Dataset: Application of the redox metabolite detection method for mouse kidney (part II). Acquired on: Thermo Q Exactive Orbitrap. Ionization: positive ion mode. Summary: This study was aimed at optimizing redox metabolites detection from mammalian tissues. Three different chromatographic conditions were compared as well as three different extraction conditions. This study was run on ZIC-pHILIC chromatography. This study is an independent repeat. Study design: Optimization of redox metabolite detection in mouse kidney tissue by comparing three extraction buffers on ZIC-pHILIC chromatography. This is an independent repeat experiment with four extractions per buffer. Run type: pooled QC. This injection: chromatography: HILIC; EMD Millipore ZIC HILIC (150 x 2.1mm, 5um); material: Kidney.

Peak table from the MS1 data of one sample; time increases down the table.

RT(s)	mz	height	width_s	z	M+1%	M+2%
406	197.004	1.9e5	16	-	-	-
406	198.098	1.8e5	19	-	-	-
406	283.126	1.7e5	13	-	-	-
406	292.175	1.3e5	34	-	-	-
406	128.953	1.0e5	79	-	-	-
406	230.006	1.0e5	51	-	-	-
406	389.031	9.2e4	16	-	-	-
406	306.118	7.7e4	16	-	-	-
406	358.198	7.4e4	18	-	-	-
408	267.058	3.8e5	16	-	-	-
408	631.123	2.2e5	12	1	32	-
408	224.103	1.6e5	21	-	-	-
408	319.186	1.5e5	18	-	-	-
408	357.213	1.2e5	22	-	-	-
408	382.171	1.0e5	16	-	-	-
408	231.134	8.3e4	12	-	-	-
408	216.030	6.9e4	24	-	-	-
409	301.150	1.1e6	18	1	10	-
409	282.119	9.5e5	22	-	-	-
409	153.041	9.2e5	21	-	-	-
409	204.134	7.0e5	19	1	13	-
409	251.069	6.5e5	21	1	8	-
409	282.083	5.4e5	18	1	12	-
409	234.077	2.7e5	51	-	-	-
409	182.048	2.2e5	19	-	-	-
409	190.012	1.7e5	19	-	-	-
409	250.051	1.6e5	37	-	-	-
409	187.058	1.2e5	22	-	-	-
409	358.186	1.0e5	16	-	-	-
409	180.113	9.8e4	22	-	-	-
409	139.123	8.0e4	43	-	-	-
409	75.026	7.8e4	15	-	-	-
409	196.133	7.0e4	16	-	-	-
411	175.023	4.1e5	18	-	-	-
411	303.082	1.3e5	16	-	-	-
411	217.082	1.2e5	19	-	-	-
411	149.100	9.8e4	13	-	-	-
411	190.996	8.5e4	18	-	-	-
411	165.091	8.3e4	19	-	-	-
411	187.071	7.3e4	27	-	-	-
411	189.131	7.0e4	18	-	-	-
412	352.142	8.2e4	13	-	-	-
414	379.238	2.8e5	164	1	31	-
414	351.008	1.4e5	12	-	-	-
414	235.169	1.2e5	86	-	-	-
414	146.045	1.0e5	88	-	-	-
415	188.128	6.9e5	21	-	-	-
415	146.980	4.9e5	94	-	-	-
415	273.048	3.1e5	22	-	-	-
415	244.111	2.6e5	18	-	-	-
415	200.068	2.4e5	19	-	-	-
415	168.065	1.9e5	52	-	-	-
415	403.232	1.4e5	92	-	-	-
415	200.122	1.3e5	25	-	-	-
415	214.948	1.0e5	15	-	-	-
415	254.969	7.0e4	10	-	-	-
417	276.195	9.6e5	153	-	-	-
417	160.097	7.6e5	19	-	-	-
417	257.074	6.8e5	21	1	11	-
417	176.992	6.2e5	18	-	-	-
417	172.037	4.7e5	19	-	-	-
417	280.150	4.1e5	21	-	-	-
417	173.055	1.9e5	25	-	-	-
417	235.092	1.8e5	21	-	-	-
417	193.143	8.7e4	80	-	-	-
417	239.148	8.5e4	86	-	-	-
417	198.112	7.9e4	30	-	-	-
417	374.959	7.8e4	10	-	-	-
417	412.983	7.8e4	10	-	-	-
417	213.160	7.7e4	34	-	-	-
417	344.229	6.7e4	19	-	-	-
418	175.071	6.1e5	18	-	-	-
418	199.180	5.5e5	403	1	15	-
418	198.974	3.6e5	19	-	-	-
418	158.045	2.9e5	18	-	-	-
418	302.160	2.7e5	18	-	-	-
418	304.102	2.6e5	16	-	-	-
418	170.082	2.5e5	10	-	-	-
418	185.165	2.0e5	33	-	-	-
418	230.139	1.7e5	33	-	-	-
418	807.573	1.5e5	43	1	55	-
418	198.124	1.5e5	21	-	-	-
418	172.099	1.5e5	21	-	-	-
418	197.053	1.5e5	19	-	-	-
418	98.984	1.5e5	19	-	-	-
418	572.489	1.3e5	73	-	-	-
418	392.287	1.2e5	62	-	-	-
418	103.050	1.1e5	18	-	-	-
418	199.069	1.1e5	16	-	-	-
418	234.134	9.1e4	28	-	-	-
418	247.166	8.6e4	51	-	-	-
418	188.103	8.2e4	12	-	-	-
418	294.227	8.0e4	45	-	-	-
418	127.075	8.0e4	16	-	-	-
418	250.086	7.9e4	56	-	-	-
418	199.096	7.5e4	12	-	-	-
418	220.129	7.2e4	13	-	-	-
418	270.217	7.2e4	64	-	-	-
420	170.084	5.4e5	12	-	-	-
420	272.089	2.2e5	13	-	-	-
